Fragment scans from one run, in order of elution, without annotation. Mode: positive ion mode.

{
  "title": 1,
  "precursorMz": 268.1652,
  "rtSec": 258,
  "mz_array": [159.0665, 168.0782, 172.0742, 184.0751, 185.0819, 186.0887, 198.0911],
  "intensity_array": [30, 14, 21, 100, 40, 9, 8]
}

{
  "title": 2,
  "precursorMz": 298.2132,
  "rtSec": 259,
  "mz_array": [131.0639, 145.0543, 147.0602, 158.0566, 159.0666, 160.0767, 161.0763, 172.0741, 173.0759, 175.0625, 176.0684, 184.0726, 185.0819, 186.0936, 187.0958, 198.0983, 199.0923, 202.0801, 210.0966, 242.1598, 296.2014, 298.2172],
  "intensity_array": [2, 2, 3, 4, 51, 3, 3, 48, 10, 2, 2, 7, 4, 3, 4, 4, 3, 2, 2, 2, 8, 100]
}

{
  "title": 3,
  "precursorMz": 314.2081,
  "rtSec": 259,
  "mz_array": [95.0866, 104.9971, 146.0528, 159.0665, 160.0717, 162.0485, 172.0733, 174.0580, 175.0612, 183.0688, 184.0737, 185.0826, 186.0983, 188.0677, 198.0901, 200.1087, 202.0902, 212.1042, 216.1014, 225.1045, 227.0981, 245.0989, 282.1450, 283.2704, 296.1985, 298.2180, 312.1892, 314.2110],
  "intensity_array": [6, 7, 10, 50, 13, 5, 19, 6, 17, 7, 23, 16, 5, 10, 9, 5, 11, 6, 17, 6, 7, 8, 6, 5, 8, 13, 7, 100]
}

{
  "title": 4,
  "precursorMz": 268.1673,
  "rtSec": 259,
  "mz_array": [159.0677, 168.0789, 172.0744, 184.0756, 185.0821, 186.0907, 198.0903],
  "intensity_array": [31, 13, 25, 100, 41, 12, 7]
}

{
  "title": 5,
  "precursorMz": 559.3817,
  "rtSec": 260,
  "mz_array": [159.0721, 185.0612, 201.0979, 225.0089, 270.1848, 271.1883, 272.1989, 273.2038, 274.1800, 278.2187, 285.1984, 286.1779, 287.1846, 288.1943, 289.2048, 290.1888, 298.2078, 349.1248],
  "intensity_array": [5, 6, 4, 5, 100, 16, 98, 23, 5, 4, 4, 41, 11, 59, 13, 5, 4, 5]
}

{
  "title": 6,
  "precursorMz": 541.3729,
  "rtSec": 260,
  "mz_array": [159.0734, 172.0791, 270.1848, 271.1871, 272.1995, 273.2032, 286.1807, 288.1976],
  "intensity_array": [4, 4, 100, 14, 55, 9, 9, 6]
}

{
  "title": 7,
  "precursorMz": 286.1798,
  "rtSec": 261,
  "mz_array": [130.0653, 146.0587, 156.0808, 158.0594, 159.0676, 160.0725, 162.0543, 171.0665, 172.0752, 173.0814, 174.0542, 175.0617, 176.0688, 183.0667, 184.0749, 185.0810, 186.0795, 188.0704, 198.0918, 199.0949, 202.0855, 212.1056, 226.1215, 240.1373, 286.1821],
  "intensity_array": [3, 6, 4, 12, 43, 8, 14, 4, 19, 3, 7, 11, 4, 16, 46, 13, 9, 4, 55, 10, 3, 6, 7, 6, 100]
}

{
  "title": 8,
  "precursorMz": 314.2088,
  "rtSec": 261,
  "mz_array": [103.0535, 132.0340, 144.0765, 146.0602, 158.0550, 159.0647, 160.0721, 162.0560, 172.0754, 174.0570, 175.0657, 176.0686, 184.0713, 186.0863, 188.0697, 192.8946, 198.0904, 200.1097, 202.0818, 211.0992, 212.0972, 216.1148, 222.1023, 224.1113, 269.9249, 281.9955, 296.1997, 314.2118],
  "intensity_array": [11, 6, 8, 9, 14, 35, 9, 18, 52, 9, 22, 16, 21, 19, 15, 9, 10, 10, 18, 12, 6, 7, 10, 19, 7, 8, 15, 100]
}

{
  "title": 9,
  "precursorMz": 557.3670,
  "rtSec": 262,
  "mz_array": [159.0684, 172.0776, 270.1851, 271.1859, 272.1996, 273.2088, 274.2100, 286.1809, 287.1842, 288.1953, 289.2035, 403.8545],
  "intensity_array": [5, 5, 100, 19, 84, 12, 4, 91, 17, 19, 10, 4]
}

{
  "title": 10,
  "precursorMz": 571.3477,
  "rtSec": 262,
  "mz_array": [226.1216, 272.2007, 286.1800, 287.1819, 288.1963, 289.2014, 298.2166],
  "intensity_array": [5, 4, 100, 14, 19, 5, 6]
}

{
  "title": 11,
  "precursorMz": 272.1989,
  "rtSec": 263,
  "mz_array": [145.0503, 159.0672, 160.0719, 168.0791, 172.0758, 173.0800, 175.0618, 184.0755, 185.0815, 186.0867, 198.0911, 270.1859, 272.2018],
  "intensity_array": [2, 36, 4, 3, 19, 3, 4, 28, 13, 4, 3, 37, 100]
}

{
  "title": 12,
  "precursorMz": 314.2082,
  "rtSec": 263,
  "mz_array": [146.0527, 157.0728, 158.0605, 159.0678, 160.0734, 162.0545, 172.0736, 173.0788, 174.0491, 175.0594, 176.0673, 183.0705, 184.0735, 185.0791, 186.0904, 188.0725, 189.0715, 196.0775, 198.0929, 199.0963, 200.1003, 202.0843, 210.0935, 214.1197, 216.1072, 296.2039, 297.2060, 314.2112],
  "intensity_array": [6, 5, 16, 51, 15, 9, 34, 15, 7, 16, 6, 12, 50, 10, 6, 11, 6, 6, 12, 9, 9, 11, 6, 5, 13, 11, 5, 100]
}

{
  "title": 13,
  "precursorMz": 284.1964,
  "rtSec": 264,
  "mz_array": [132.0461, 146.0599, 156.0788, 158.0614, 159.0665, 160.0703, 162.0509, 172.0746, 173.0788, 174.0553, 175.0608, 176.0652, 177.0322, 183.0668, 184.0756, 185.0832, 186.0545, 188.0696, 197.0867, 198.0904, 201.0754, 202.0859, 212.1030, 240.1386, 242.1487, 248.2100, 268.1713, 284.2002],
  "intensity_array": [9, 22, 11, 13, 100, 23, 10, 43, 8, 33, 91, 9, 6, 23, 89, 19, 83, 29, 6, 84, 9, 25, 15, 10, 6, 6, 22, 79]
}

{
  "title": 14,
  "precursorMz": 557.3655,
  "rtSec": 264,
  "mz_array": [186.0500, 198.0902, 212.1376, 270.1853, 271.1882, 272.2031, 273.2020, 274.2038, 277.9743, 284.2080, 286.1783, 288.1975, 291.2105, 313.3379, 319.9619, 341.0025, 555.2158],
  "intensity_array": [9, 5, 6, 100, 24, 60, 18, 5, 5, 4, 25, 89, 4, 5, 7, 5, 4]
}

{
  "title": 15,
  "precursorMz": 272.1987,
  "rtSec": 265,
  "mz_array": [159.0677, 160.0711, 168.0806, 172.0754, 173.0807, 175.0615, 184.0757, 185.0824, 186.0879, 198.0887, 270.1867, 272.2021],
  "intensity_array": [35, 4, 2, 21, 4, 4, 34, 14, 6, 2, 38, 100]
}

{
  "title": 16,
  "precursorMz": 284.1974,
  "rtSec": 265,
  "mz_array": [146.0584, 156.0840, 158.0591, 159.0671, 160.0697, 161.0738, 162.0569, 172.0747, 173.0769, 174.0570, 175.0600, 176.0631, 182.1054, 183.0663, 184.0743, 185.0826, 186.0567, 187.0554, 188.0686, 196.0771, 198.0913, 199.0921, 200.0738, 212.1098, 214.1111, 226.1241, 240.1375, 284.1996],
  "intensity_array": [24, 5, 13, 80, 16, 5, 9, 42, 5, 5, 34, 4, 4, 11, 34, 8, 51, 4, 17, 4, 47, 9, 7, 10, 4, 4, 6, 100]
}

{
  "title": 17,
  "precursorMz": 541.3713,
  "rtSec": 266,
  "mz_array": [270.1854, 271.1886, 272.1997, 273.2040],
  "intensity_array": [100, 17, 38, 5]
}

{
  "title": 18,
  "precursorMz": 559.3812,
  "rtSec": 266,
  "mz_array": [184.0743, 270.1859, 271.1877, 272.2026, 273.2057, 284.2029, 285.2051, 286.1931, 287.1785, 288.1947, 289.2047, 292.1695],
  "intensity_array": [6, 100, 13, 65, 6, 6, 6, 8, 7, 69, 7, 8]
}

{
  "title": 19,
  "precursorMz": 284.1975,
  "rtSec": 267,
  "mz_array": [145.0575, 146.0615, 147.0668, 156.0726, 158.0598, 159.0668, 159.1730, 160.0738, 162.0579, 170.1013, 172.0740, 173.0826, 174.0541, 175.0656, 176.0681, 184.0757, 185.0805, 186.0629, 188.0721, 189.0749, 197.0780, 198.0904, 199.0994, 200.1084, 212.1077, 225.1048, 240.1389, 284.2009],
  "intensity_array": [5, 9, 7, 3, 9, 63, 4, 22, 4, 3, 36, 8, 8, 21, 9, 21, 10, 27, 7, 5, 4, 37, 5, 6, 5, 3, 4, 100]
}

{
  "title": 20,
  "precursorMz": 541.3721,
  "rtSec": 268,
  "mz_array": [270.1861, 272.2029, 273.2042],
  "intensity_array": [45, 100, 12]
}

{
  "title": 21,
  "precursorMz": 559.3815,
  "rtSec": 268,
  "mz_array": [270.1875, 271.1876, 272.2005, 273.2061, 288.1943, 289.1984],
  "intensity_array": [20, 8, 100, 11, 49, 8]
}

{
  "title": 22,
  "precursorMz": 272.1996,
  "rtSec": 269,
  "mz_array": [159.0673, 160.0706, 168.0798, 172.0751, 173.0810, 175.0625, 184.0758, 185.0825, 186.0901, 198.0915, 270.1852, 272.2020],
  "intensity_array": [40, 4, 3, 20, 4, 5, 19, 7, 4, 2, 17, 100]
}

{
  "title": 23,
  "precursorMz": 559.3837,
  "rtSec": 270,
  "mz_array": [100.1112, 195.0161, 270.1836, 271.1885, 272.2029, 273.2067, 288.1946, 289.2076, 290.1997, 324.8948],
  "intensity_array": [4, 4, 48, 10, 85, 22, 100, 8, 6, 4]
}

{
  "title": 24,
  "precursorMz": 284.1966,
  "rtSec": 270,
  "mz_array": [119.0844, 146.0555, 147.0685, 154.0667, 158.0602, 159.0666, 160.0882, 162.0498, 172.0724, 173.0802, 174.0543, 175.0627, 176.0707, 184.0760, 185.0817, 186.0633, 188.0678, 188.1436, 189.0671, 198.0880, 200.0729, 202.0858, 212.1120, 214.0910, 240.1324, 244.1296, 270.1803, 284.1988],
  "intensity_array": [5, 32, 5, 6, 8, 100, 6, 10, 24, 5, 18, 49, 13, 38, 5, 26, 21, 5, 5, 30, 15, 10, 8, 5, 5, 5, 6, 50]
}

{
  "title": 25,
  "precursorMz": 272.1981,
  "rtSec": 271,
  "mz_array": [147.0699, 159.0662, 160.0701, 168.0812, 172.0753, 173.0807, 175.0624, 184.0754, 185.0817, 186.0843, 188.0689, 189.0804, 270.1852, 272.2013],
  "intensity_array": [1, 28, 5, 2, 13, 3, 8, 19, 11, 7, 3, 1, 29, 100]
}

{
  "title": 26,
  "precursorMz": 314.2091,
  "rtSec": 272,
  "mz_array": [130.0632, 146.0554, 147.0623, 158.0592, 159.0673, 160.0714, 162.0556, 172.0756, 173.0789, 174.0559, 175.0617, 176.0668, 177.0723, 183.0684, 184.0757, 185.0825, 186.0874, 188.0704, 196.0769, 198.0940, 200.1072, 202.0862, 212.1078, 216.1010, 226.1190, 230.1150, 296.2024, 314.2113],
  "intensity_array": [3, 4, 4, 13, 51, 10, 8, 37, 4, 7, 20, 5, 3, 4, 20, 4, 6, 8, 4, 12, 7, 10, 10, 9, 4, 5, 8, 100]
}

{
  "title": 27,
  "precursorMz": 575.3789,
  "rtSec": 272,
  "mz_array": [120.0463, 159.0603, 189.0716, 245.1267, 253.0133, 272.2758, 286.1880, 287.1999, 288.1949, 289.1950, 290.2048, 298.2139, 299.2164, 314.2095, 319.0050, 323.9995, 393.1787, 418.9807, 489.2063],
  "intensity_array": [6, 6, 6, 5, 7, 5, 9, 6, 100, 13, 5, 8, 5, 18, 5, 9, 9, 6, 7]
}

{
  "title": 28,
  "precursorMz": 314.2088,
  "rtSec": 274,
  "mz_array": [130.0665, 158.0590, 159.0668, 160.0731, 162.0537, 172.0753, 173.0792, 174.0534, 175.0609, 176.0644, 183.0689, 184.0746, 185.0816, 186.0842, 188.0658, 196.0766, 198.0883, 199.0928, 200.0995, 202.0858, 210.0915, 212.1072, 216.1021, 224.1090, 226.1214, 296.2009, 312.2122, 314.2115],
  "intensity_array": [3, 27, 54, 13, 7, 39, 7, 7, 12, 6, 6, 20, 7, 9, 10, 6, 11, 5, 4, 6, 9, 3, 8, 4, 4, 10, 3, 100]
}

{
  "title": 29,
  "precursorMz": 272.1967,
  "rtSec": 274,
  "mz_array": [158.0581, 159.0672, 160.0703, 172.0754, 173.0813, 175.0621, 176.0687, 184.0755, 185.0811, 186.0589, 187.0870, 188.0701, 198.0911, 270.1848, 272.1999],
  "intensity_array": [2, 28, 4, 20, 3, 9, 1, 18, 13, 5, 2, 1, 1, 28, 100]
}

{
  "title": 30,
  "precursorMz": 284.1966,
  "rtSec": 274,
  "mz_array": [133.0491, 146.0593, 147.0666, 159.0695, 168.0824, 170.0566, 172.0711, 174.0528, 174.1287, 175.0636, 176.0639, 183.0638, 184.0711, 185.0823, 186.0570, 187.0584, 188.0724, 189.0717, 198.0907, 200.0748, 201.0795, 202.0863, 211.0993, 214.0895, 215.0867, 284.2006],
  "intensity_array": [4, 38, 13, 39, 10, 5, 16, 29, 5, 100, 13, 8, 31, 18, 78, 7, 29, 4, 7, 14, 11, 19, 8, 5, 7, 68]
}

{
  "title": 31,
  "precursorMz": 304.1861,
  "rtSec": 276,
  "mz_array": [144.0841, 158.0570, 159.0698, 162.0605, 169.0854, 172.0824, 173.0788, 174.0578, 175.0624, 176.0633, 185.0787, 186.0924, 188.0617, 189.0891, 190.0369, 200.0689, 202.0787, 214.0825, 242.1221, 245.1130, 247.1367, 272.1601, 279.0701, 285.1980, 286.1732, 287.1891, 302.2127, 304.1875],
  "intensity_array": [7, 7, 35, 7, 9, 9, 8, 16, 100, 7, 8, 20, 15, 6, 7, 14, 15, 7, 7, 12, 13, 7, 10, 7, 8, 8, 44, 21]
}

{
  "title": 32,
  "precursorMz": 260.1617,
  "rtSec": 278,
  "mz_array": [134.0582, 146.0608, 147.0667, 175.0614, 176.0608, 186.0492, 187.0697, 188.0694, 189.0814, 258.1490, 260.1652],
  "intensity_array": [4, 4, 11, 43, 6, 7, 2, 6, 6, 2, 100]
}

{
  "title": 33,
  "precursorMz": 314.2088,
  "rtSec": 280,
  "mz_array": [146.0599, 156.0726, 158.0583, 159.0668, 160.0738, 162.0542, 172.0761, 173.0795, 174.0511, 175.0620, 176.0703, 183.0645, 184.0754, 185.0811, 186.0872, 188.0716, 189.0737, 196.0721, 197.0775, 198.0902, 199.0918, 202.0902, 210.0892, 212.1041, 224.1045, 296.1993, 312.2035, 314.2118],
  "intensity_array": [5, 5, 24, 62, 16, 16, 34, 6, 7, 23, 6, 8, 57, 19, 8, 17, 5, 13, 7, 37, 5, 6, 6, 13, 10, 10, 13, 100]
}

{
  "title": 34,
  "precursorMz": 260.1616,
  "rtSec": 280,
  "mz_array": [130.0589, 133.0458, 142.0636, 146.0605, 147.0645, 148.0746, 159.0639, 162.0468, 174.0529, 175.0629, 176.0603, 184.0741, 185.0786, 186.0534, 187.0523, 188.0702, 189.0803, 200.1107, 203.0824, 204.0920, 214.1197, 215.0887, 234.9455, 252.9625, 258.1460, 260.1641],
  "intensity_array": [3, 3, 4, 9, 16, 3, 6, 3, 2, 38, 3, 2, 2, 9, 2, 14, 3, 3, 2, 2, 3, 2, 2, 2, 5, 100]
}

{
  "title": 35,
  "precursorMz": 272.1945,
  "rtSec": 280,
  "mz_array": [133.0417, 137.0862, 146.0571, 159.0675, 160.0711, 162.0405, 168.0736, 169.0687, 172.0729, 173.0734, 174.0764, 175.0623, 176.0685, 184.0759, 185.0816, 186.0645, 187.0622, 188.0703, 189.0891, 198.0950, 199.0963, 200.1049, 215.0815, 243.1546, 256.1762, 270.1860],
  "intensity_array": [10, 10, 21, 60, 12, 9, 9, 8, 87, 9, 9, 52, 27, 100, 48, 20, 9, 37, 8, 8, 24, 9, 8, 10, 8, 73]
}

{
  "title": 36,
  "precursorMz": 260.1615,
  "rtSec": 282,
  "mz_array": [84.9667, 120.0462, 130.0662, 136.0656, 146.0554, 147.0658, 158.0569, 159.0678, 161.0763, 162.0550, 173.0871, 175.0594, 176.0623, 177.0726, 181.0254, 184.0741, 186.0545, 187.0523, 188.0695, 189.0715, 200.0778, 202.9189, 210.1000, 239.0176, 258.1537, 260.1638],
  "intensity_array": [1, 2, 5, 2, 9, 10, 2, 2, 2, 5, 2, 29, 4, 1, 2, 2, 8, 6, 15, 2, 2, 2, 2, 3, 4, 100]
}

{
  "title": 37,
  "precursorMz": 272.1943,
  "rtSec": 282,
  "mz_array": [145.0497, 146.0627, 158.0551, 159.0652, 160.0938, 168.1045, 169.0853, 172.0724, 173.0828, 175.0577, 176.0685, 184.0714, 185.0761, 186.0656, 188.0562, 189.0756, 191.9396, 192.0721, 196.1036, 198.0869, 199.0873, 200.0737, 270.1845, 272.1976],
  "intensity_array": [7, 14, 6, 42, 5, 4, 4, 15, 10, 10, 4, 14, 31, 8, 5, 5, 5, 6, 7, 7, 4, 3, 39, 100]
}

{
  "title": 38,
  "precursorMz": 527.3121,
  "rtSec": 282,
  "mz_array": [85.0196, 120.0811, 177.0086, 187.0523, 188.0635, 189.0102, 211.1304, 212.9461, 230.0857, 237.1489, 260.1602, 274.9749, 277.1247, 286.2068, 296.1917, 302.1452, 331.1403, 354.2650, 357.1897, 358.1972, 369.2000, 381.2637, 382.2625, 383.2569, 397.2334, 484.2279, 527.3191],
  "intensity_array": [11, 5, 9, 16, 12, 6, 27, 11, 9, 7, 8, 8, 6, 6, 6, 6, 6, 12, 42, 13, 10, 50, 10, 6, 5, 9, 100]
}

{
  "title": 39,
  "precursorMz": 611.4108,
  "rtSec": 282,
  "mz_array": [173.0787, 255.2282, 296.2080, 298.2175, 299.2206, 314.2110, 315.2128, 316.2211],
  "intensity_array": [5, 4, 12, 100, 19, 69, 15, 7]
}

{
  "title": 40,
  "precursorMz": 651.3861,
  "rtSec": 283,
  "mz_array": [109.1056, 111.0449, 111.1121, 123.0397, 129.0527, 135.1145, 147.0657, 153.0532, 153.1246, 154.1309, 157.0535, 167.0772, 171.0637, 171.1351, 172.1384, 183.0723, 189.1478, 212.1747, 231.0827, 239.0845, 257.1007, 275.1077, 275.1863, 293.1220, 341.2732, 376.0535, 417.8331, 647.4140],
  "intensity_array": [8, 6, 6, 5, 13, 24, 7, 9, 95, 13, 9, 4, 12, 100, 20, 7, 27, 5, 6, 19, 6, 22, 5, 12, 5, 5, 5, 6]
}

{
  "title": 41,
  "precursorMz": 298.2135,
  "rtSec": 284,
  "mz_array": [145.0513, 146.0551, 158.0575, 159.0672, 160.0712, 172.0747, 173.0843, 174.0844, 175.0622, 183.0648, 184.0721, 185.0795, 186.0881, 188.0669, 196.0744, 197.0741, 198.0899, 199.0968, 210.0888, 211.0936, 224.0994, 226.1207, 296.1982, 298.2167],
  "intensity_array": [3, 2, 2, 32, 6, 37, 9, 3, 2, 4, 13, 8, 8, 2, 3, 2, 5, 2, 11, 4, 2, 2, 28, 100]
}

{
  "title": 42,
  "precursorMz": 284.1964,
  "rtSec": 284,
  "mz_array": [146.0587, 147.0654, 159.0641, 160.0725, 168.0809, 172.0728, 174.0529, 175.0593, 184.0757, 185.0818, 186.0554, 188.0688, 198.0890, 200.0683, 201.0784, 202.0848, 214.0822, 284.1997],
  "intensity_array": [15, 8, 22, 5, 6, 11, 11, 39, 30, 15, 100, 21, 7, 17, 11, 10, 5, 70]
}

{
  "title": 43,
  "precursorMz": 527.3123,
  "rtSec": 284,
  "mz_array": [179.1434, 187.0554, 199.1052, 211.1260, 212.1314, 230.0952, 230.9760, 242.1516, 250.1719, 258.1488, 263.1047, 264.1126, 282.1557, 286.1743, 298.2300, 305.1328, 314.2184, 315.2135, 326.2749, 357.1815, 358.1868, 359.1888, 381.2611, 382.2464, 405.1488, 421.2273, 466.3026, 527.3181],
  "intensity_array": [9, 9, 7, 53, 17, 6, 8, 7, 5, 7, 14, 16, 8, 8, 9, 6, 6, 7, 8, 40, 13, 7, 74, 13, 8, 6, 5, 100]
}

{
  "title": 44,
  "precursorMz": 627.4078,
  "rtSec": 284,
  "mz_array": [163.0562, 176.0768, 200.0957, 201.0436, 203.0914, 210.0907, 216.0943, 217.0959, 229.1197, 231.0728, 244.1394, 257.1053, 281.1394, 297.1972, 302.0896, 312.2284, 314.2109, 315.2158, 316.2239, 317.2311, 325.9065, 333.0969, 339.1333, 392.0988, 414.3872, 419.2020, 422.0257, 608.2724],
  "intensity_array": [5, 4, 5, 6, 6, 6, 10, 6, 6, 5, 6, 7, 4, 6, 5, 13, 100, 30, 4, 5, 5, 5, 7, 5, 6, 6, 5, 4]
}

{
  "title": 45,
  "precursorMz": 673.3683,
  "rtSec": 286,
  "mz_array": [71.0477, 151.0367, 165.0566, 169.0439, 170.0565, 183.0465, 185.0093, 211.1308, 221.0207, 253.1146, 263.1090, 287.1195, 289.2126, 300.9499, 315.1106, 333.1084, 381.2549, 382.2470, 391.1698, 436.2336, 503.2417, 504.2488, 512.9037, 527.3251, 528.3162, 537.2356, 563.2955, 673.3769],
  "intensity_array": [10, 12, 9, 13, 9, 9, 8, 26, 8, 8, 8, 8, 8, 10, 74, 13, 86, 13, 8, 13, 33, 15, 8, 27, 8, 9, 8, 100]
}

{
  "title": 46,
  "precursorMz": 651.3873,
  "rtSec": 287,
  "mz_array": [85.0231, 111.0837, 123.0822, 129.0577, 135.1163, 151.0289, 153.1284, 154.1323, 155.1297, 171.0681, 171.1359, 189.1507, 190.1424, 239.0890, 275.1245, 293.1239, 550.1022],
  "intensity_array": [6, 4, 5, 7, 30, 4, 81, 10, 5, 4, 100, 7, 4, 9, 7, 8, 6]
}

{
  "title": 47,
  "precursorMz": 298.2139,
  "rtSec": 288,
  "mz_array": [146.0610, 159.0671, 160.0690, 168.0783, 172.0757, 173.0825, 175.0626, 176.0675, 183.0687, 184.0757, 185.0831, 186.0888, 188.0681, 198.0906, 210.0899, 212.1098, 214.1242, 296.1998, 298.2177],
  "intensity_array": [3, 41, 2, 3, 22, 4, 4, 3, 2, 25, 10, 6, 2, 3, 3, 3, 2, 7, 100]
}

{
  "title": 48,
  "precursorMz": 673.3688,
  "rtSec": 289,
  "mz_array": [168.0509, 169.0492, 171.1388, 191.0135, 211.1269, 212.1376, 244.0899, 261.0349, 274.1933, 291.1562, 295.1615, 305.1220, 315.1110, 331.0708, 333.1107, 333.1967, 334.1398, 357.2070, 376.2019, 381.2606, 382.2594, 385.0186, 409.1620, 426.6611, 503.2426, 504.2481, 527.3196, 528.3344],
  "intensity_array": [13, 12, 12, 15, 12, 19, 13, 12, 10, 10, 10, 9, 56, 15, 19, 11, 9, 11, 11, 100, 45, 9, 15, 12, 11, 11, 28, 11]
}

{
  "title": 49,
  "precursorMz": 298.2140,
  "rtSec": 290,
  "mz_array": [130.0602, 158.0549, 159.0670, 160.0772, 168.0783, 172.0744, 173.0826, 184.0752, 185.0827, 186.0857, 187.0976, 198.0967, 210.0903, 211.0979, 296.1994, 298.2171],
  "intensity_array": [2, 2, 34, 3, 6, 19, 4, 27, 13, 8, 2, 2, 4, 1, 4, 100]
}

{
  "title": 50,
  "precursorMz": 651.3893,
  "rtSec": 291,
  "mz_array": [107.0799, 111.0383, 111.1135, 129.0650, 135.1143, 136.1178, 153.0594, 153.1256, 154.1333, 171.1367, 172.1381, 189.1470, 215.0882, 239.0891, 275.1150, 286.1747, 301.0385, 303.1656, 341.2735, 367.2490, 550.0905],
  "intensity_array": [5, 8, 10, 4, 4, 5, 7, 100, 15, 81, 10, 7, 4, 12, 10, 5, 5, 6, 5, 5, 5]
}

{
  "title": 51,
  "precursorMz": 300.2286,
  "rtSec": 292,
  "mz_array": [159.0672, 160.0730, 172.0765, 173.0789, 184.0745, 185.0830, 186.0907, 298.2174],
  "intensity_array": [46, 5, 24, 6, 28, 15, 6, 100]
}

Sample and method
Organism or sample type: Pseudomonas aeruginosa
MS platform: microTOF LC
Genotype: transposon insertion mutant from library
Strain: PA14
Extract: ethyl acetate/methanol
Study: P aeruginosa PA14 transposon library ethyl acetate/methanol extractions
